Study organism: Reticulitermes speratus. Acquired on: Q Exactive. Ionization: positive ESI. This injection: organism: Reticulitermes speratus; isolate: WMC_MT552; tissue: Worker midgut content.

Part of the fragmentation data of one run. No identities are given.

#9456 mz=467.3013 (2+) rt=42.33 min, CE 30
m/z (Th) | 89.060 | 133.086 | 177.113 | 102.069 | 87.045 | 80.055 | 91.592 | 124.081 | 155.099 | 73.029 | 92.968 | 483.847 | 415.173 | 179.967 | 112.897 | 327.199 | 162.937 | 149.117 | 300.392 | 259.585 | 85.233 | 107.071 | 200.633 | 107.748 | 80.405
Rel. Int. | 100 | 67 | 26 | 11 | 11 | 8 | 7 | 7 | 6 | 5 | 5 | 5 | 5 | 5 | 5 | 5 | 5 | 4 | 4 | 4 | 4 | 4 | 4 | 4 | 4

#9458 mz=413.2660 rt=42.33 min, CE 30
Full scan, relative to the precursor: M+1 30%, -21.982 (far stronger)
m/z (Th) | 269.013 | 251.004 | 311.061 | 226.968 | 208.956 | 413.265 | 253.023 | 54.942 | 161.937 | 59.993
Rel. Int. | 100 | 83 | 39 | 26 | 16 | 16 | 12 | 9 | 9 | 8

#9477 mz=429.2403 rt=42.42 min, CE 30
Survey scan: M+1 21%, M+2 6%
m/z (Th) | 327.078 | 112.896 | 296.069 | 213.910
Rel. Int. | 100 | 48 | 44 | 44

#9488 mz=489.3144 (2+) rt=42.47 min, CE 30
m/z (Th) | 89.061 | 133.086 | 177.112 | 91.594 | 87.045 | 102.068 | 155.099 | 327.252 | 73.029 | 646.905 | 672.540 | 587.593 | 352.540 | 663.753 | 120.841 | 200.117 | 958.299 | 574.170 | 124.082 | 76.417 | 101.940 | 168.271 | 98.737
Rel. Int. | 100 | 88 | 38 | 34 | 16 | 13 | 11 | 10 | 9 | 8 | 8 | 8 | 8 | 7 | 7 | 7 | 7 | 7 | 7 | 7 | 7 | 6 | 6

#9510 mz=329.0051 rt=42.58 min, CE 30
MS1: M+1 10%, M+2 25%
m/z (Th) | 98.985 | 184.970 | 159.042 | 174.992 | 227.017 | 176.989
Rel. Int. | 100 | 12 | 9 | 8 | 4 | 4

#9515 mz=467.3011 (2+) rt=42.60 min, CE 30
m/z (Th) | 89.061 | 133.086 | 177.112 | 87.045 | 73.029 | 91.595 | 102.068 | 80.055 | 155.099 | 124.081 | 221.139 | 199.127 | 409.347 | 91.590 | 131.071 | 194.004 | 294.722 | 151.183 | 125.394 | 241.139 | 94.187 | 84.653 | 119.803 | 177.482 | 81.679 | 67.575
Rel. Int. | 100 | 81 | 24 | 15 | 12 | 12 | 11 | 10 | 7 | 7 | 6 | 6 | 6 | 6 | 6 | 5 | 5 | 5 | 5 | 5 | 5 | 5 | 5 | 5 | 4 | 4

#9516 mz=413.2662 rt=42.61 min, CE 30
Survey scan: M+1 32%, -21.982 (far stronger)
m/z (Th) | 269.014 | 251.004 | 311.061 | 226.967 | 413.269 | 208.956 | 256.147 | 325.135 | 301.141 | 354.070 | 265.294 | 97.930 | 271.795 | 79.883
Rel. Int. | 100 | 64 | 30 | 26 | 18 | 10 | 10 | 9 | 8 | 8 | 8 | 8 | 8 | 7

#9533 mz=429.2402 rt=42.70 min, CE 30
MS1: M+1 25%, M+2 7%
m/z (Th) | 327.078 | 269.198 | 393.171 | 354.654 | 378.107 | 397.726 | 90.977 | 284.904 | 71.964 | 186.804 | 143.068 | 219.870 | 203.965
Rel. Int. | 100 | 61 | 60 | 55 | 54 | 52 | 52 | 50 | 50 | 49 | 49 | 46 | 41

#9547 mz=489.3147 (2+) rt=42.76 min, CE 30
m/z (Th) | 89.060 | 133.086 | 177.112 | 91.596 | 87.045 | 102.068 | 91.590 | 73.029 | 80.055 | 355.988 | 460.031 | 672.946
Rel. Int. | 100 | 79 | 34 | 22 | 16 | 14 | 13 | 13 | 12 | 8 | 7 | 7

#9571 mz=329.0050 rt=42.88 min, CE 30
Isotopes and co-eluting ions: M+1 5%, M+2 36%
m/z (Th) | 98.985 | 184.970 | 159.042 | 174.992 | 227.017 | 176.990 | 116.995 | 124.923
Rel. Int. | 100 | 15 | 13 | 10 | 5 | 4 | 2 | 2

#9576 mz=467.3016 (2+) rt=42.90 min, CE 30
m/z (Th) | 89.060 | 133.086 | 177.113 | 91.591 | 124.081 | 87.045 | 221.139 | 155.100 | 102.068 | 146.094 | 80.055 | 73.029 | 199.126 | 342.175 | 903.161 | 90.063 | 434.610 | 269.457 | 112.003 | 187.363 | 123.270 | 90.635 | 74.189 | 67.005
Rel. Int. | 100 | 83 | 23 | 14 | 13 | 13 | 11 | 11 | 11 | 10 | 8 | 7 | 7 | 7 | 6 | 6 | 6 | 5 | 5 | 5 | 5 | 5 | 4 | 4

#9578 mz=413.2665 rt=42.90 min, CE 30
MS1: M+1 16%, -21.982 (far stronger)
m/z (Th) | 269.014 | 251.004 | 311.061 | 226.967 | 413.267 | 147.808 | 339.878 | 216.906 | 250.078 | 112.895 | 51.953
Rel. Int. | 100 | 69 | 37 | 30 | 18 | 12 | 11 | 10 | 10 | 9 | 9

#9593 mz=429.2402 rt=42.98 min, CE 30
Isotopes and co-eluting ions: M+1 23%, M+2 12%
m/z (Th) | 91.593 | 327.078 | 207.418 | 249.070 | 125.597 | 100.343 | 365.511
Rel. Int. | 100 | 86 | 39 | 39 | 39 | 36 | 32

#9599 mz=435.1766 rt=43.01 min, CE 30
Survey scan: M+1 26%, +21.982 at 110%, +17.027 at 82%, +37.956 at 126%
m/z (Th) | 93.056 | 75.045 | 132.045 | 57.034 | 258.296
Rel. Int. | 100 | 52 | 42 | 38 | 21

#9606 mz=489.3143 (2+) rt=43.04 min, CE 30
m/z (Th) | 89.061 | 133.086 | 177.113 | 91.592 | 87.045 | 327.252 | 102.068 | 73.029 | 321.439 | 221.139 | 328.253 | 175.097 | 245.813 | 263.403 | 280.988 | 297.114 | 524.196 | 944.664 | 166.953 | 168.488 | 171.600 | 113.551 | 157.237 | 74.257 | 71.341
Rel. Int. | 100 | 84 | 38 | 25 | 18 | 12 | 9 | 9 | 9 | 8 | 8 | 8 | 7 | 7 | 6 | 6 | 6 | 6 | 6 | 6 | 6 | 6 | 5 | 5 | 5

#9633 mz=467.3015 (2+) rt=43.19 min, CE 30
m/z (Th) | 89.060 | 133.086 | 177.112 | 91.594 | 87.045 | 73.029 | 80.055 | 221.139 | 102.069 | 503.353 | 548.986 | 155.099 | 265.164 | 240.853 | 149.117 | 639.621 | 235.786 | 124.081 | 109.264 | 238.277 | 191.501 | 94.338 | 83.051 | 72.092 | 114.443 | 107.071 | 77.837 | 70.122
Rel. Int. | 100 | 62 | 21 | 17 | 14 | 13 | 12 | 10 | 9 | 7 | 6 | 6 | 6 | 6 | 6 | 6 | 6 | 5 | 5 | 5 | 5 | 5 | 5 | 5 | 5 | 5 | 4 | 4

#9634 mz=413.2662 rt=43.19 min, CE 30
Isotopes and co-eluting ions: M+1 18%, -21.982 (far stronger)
m/z (Th) | 269.014 | 251.003 | 311.060 | 226.967 | 287.025 | 413.264 | 301.141 | 183.912 | 210.971 | 114.893 | 62.008
Rel. Int. | 100 | 75 | 43 | 38 | 15 | 13 | 13 | 12 | 9 | 9 | 7

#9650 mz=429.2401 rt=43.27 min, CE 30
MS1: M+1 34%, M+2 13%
m/z (Th) | 327.078 | 196.195 | 352.264 | 188.162 | 175.840
Rel. Int. | 100 | 38 | 38 | 36 | 33

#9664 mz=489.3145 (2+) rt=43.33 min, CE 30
m/z (Th) | 89.060 | 133.086 | 177.112 | 87.045 | 91.591 | 102.068 | 80.055 | 149.119 | 575.740 | 452.649 | 677.717 | 107.071 | 415.975 | 124.080 | 73.029 | 469.263 | 250.804 | 171.923 | 119.993 | 196.673 | 184.899 | 167.703 | 127.089 | 87.897
Rel. Int. | 100 | 71 | 28 | 19 | 14 | 12 | 11 | 8 | 8 | 7 | 7 | 7 | 7 | 7 | 7 | 7 | 6 | 6 | 6 | 6 | 6 | 6 | 6 | 6

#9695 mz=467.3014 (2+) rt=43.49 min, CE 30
m/z (Th) | 89.061 | 133.086 | 177.113 | 91.591 | 80.056 | 87.045 | 102.068 | 759.501 | 107.071 | 264.042 | 733.115 | 668.296 | 553.435 | 319.372 | 90.576 | 388.073 | 69.484 | 424.610 | 169.183 | 146.618 | 126.212 | 188.088 | 179.130 | 190.059 | 79.796 | 128.245 | 120.250 | 99.235
Rel. Int. | 100 | 88 | 32 | 31 | 13 | 11 | 11 | 7 | 7 | 6 | 6 | 6 | 6 | 6 | 6 | 6 | 6 | 6 | 6 | 6 | 5 | 5 | 5 | 5 | 5 | 5 | 5 | 5

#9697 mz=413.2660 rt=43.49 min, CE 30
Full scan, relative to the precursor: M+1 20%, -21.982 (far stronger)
m/z (Th) | 269.014 | 251.003 | 311.062 | 226.967 | 413.267 | 208.956 | 301.145 | 186.935
Rel. Int. | 100 | 72 | 40 | 34 | 15 | 15 | 11 | 9

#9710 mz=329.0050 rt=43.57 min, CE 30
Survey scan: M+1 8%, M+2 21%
m/z (Th) | 98.985 | 184.970 | 174.993 | 159.042 | 176.990 | 227.017 | 114.894
Rel. Int. | 100 | 13 | 9 | 8 | 5 | 3 | 2

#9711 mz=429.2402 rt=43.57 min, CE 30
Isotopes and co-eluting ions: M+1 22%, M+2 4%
m/z (Th) | 327.080 | 91.595 | 91.590 | 131.759 | 234.370 | 54.816 | 51.846
Rel. Int. | 100 | 97 | 81 | 54 | 46 | 43 | 36

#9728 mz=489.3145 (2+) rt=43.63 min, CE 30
m/z (Th) | 89.061 | 133.086 | 91.591 | 177.112 | 102.068 | 80.055 | 87.045 | 73.029 | 149.118 | 123.170 | 964.868 | 652.262 | 327.253 | 103.729 | 160.145 | 139.915 | 265.388 | 314.566 | 195.391 | 117.091 | 88.303
Rel. Int. | 100 | 92 | 32 | 21 | 20 | 18 | 16 | 15 | 14 | 11 | 11 | 10 | 10 | 10 | 9 | 9 | 9 | 9 | 9 | 8 | 7

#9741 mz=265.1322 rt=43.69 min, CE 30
m/z (Th) | 84.960 | 163.028 | 97.008 | 127.073 | 139.073 | 145.017 | 102.971 | 205.075 | 181.038 | 139.056 | 149.024 | 112.896 | 78.998 | 59.050 | 120.982 | 87.045 | 181.102 | 115.076 | 223.084 | 135.003
Rel. Int. | 100 | 60 | 42 | 25 | 25 | 22 | 20 | 18 | 13 | 12 | 10 | 8 | 7 | 6 | 4 | 4 | 3 | 3 | 3 | 2

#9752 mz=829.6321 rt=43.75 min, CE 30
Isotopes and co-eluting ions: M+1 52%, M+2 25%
m/z (Th) | 501.968 | 733.478 | 238.847 | 80.066 | 377.029 | 462.311 | 179.823 | 81.089
Rel. Int. | 100 | 96 | 94 | 87 | 85 | 81 | 74 | 74

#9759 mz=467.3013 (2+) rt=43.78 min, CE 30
m/z (Th) | 89.061 | 133.086 | 102.068 | 177.112 | 91.591 | 73.029 | 91.596 | 87.045 | 134.089 | 80.055 | 772.805 | 149.118 | 501.816 | 283.174 | 207.535 | 361.835 | 114.718 | 353.168 | 68.701 | 136.394
Rel. Int. | 100 | 76 | 18 | 14 | 13 | 11 | 9 | 9 | 7 | 7 | 7 | 6 | 5 | 5 | 5 | 5 | 4 | 4 | 4 | 4

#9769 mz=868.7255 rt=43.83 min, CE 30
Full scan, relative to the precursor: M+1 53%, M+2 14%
m/z (Th) | 109.102 | 67.055 | 95.086 | 793.659 | 83.086 | 81.071 | 97.102 | 581.067 | 395.314 | 433.905 | 96.051
Rel. Int. | 100 | 63 | 52 | 47 | 47 | 47 | 44 | 44 | 41 | 38 | 34

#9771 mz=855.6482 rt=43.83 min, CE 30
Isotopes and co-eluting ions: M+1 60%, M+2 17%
m/z (Th) | 91.591 | 91.596 | 178.397 | 457.670 | 73.792 | 92.889 | 78.295
Rel. Int. | 100 | 72 | 47 | 42 | 40 | 35 | 32

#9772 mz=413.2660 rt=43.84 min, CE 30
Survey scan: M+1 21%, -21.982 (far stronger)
m/z (Th) | 269.014 | 251.003 | 311.061 | 226.967 | 287.025 | 208.955 | 210.972 | 413.268 | 407.087 | 173.051 | 282.783 | 110.923
Rel. Int. | 100 | 77 | 50 | 30 | 14 | 13 | 12 | 12 | 9 | 9 | 8 | 7
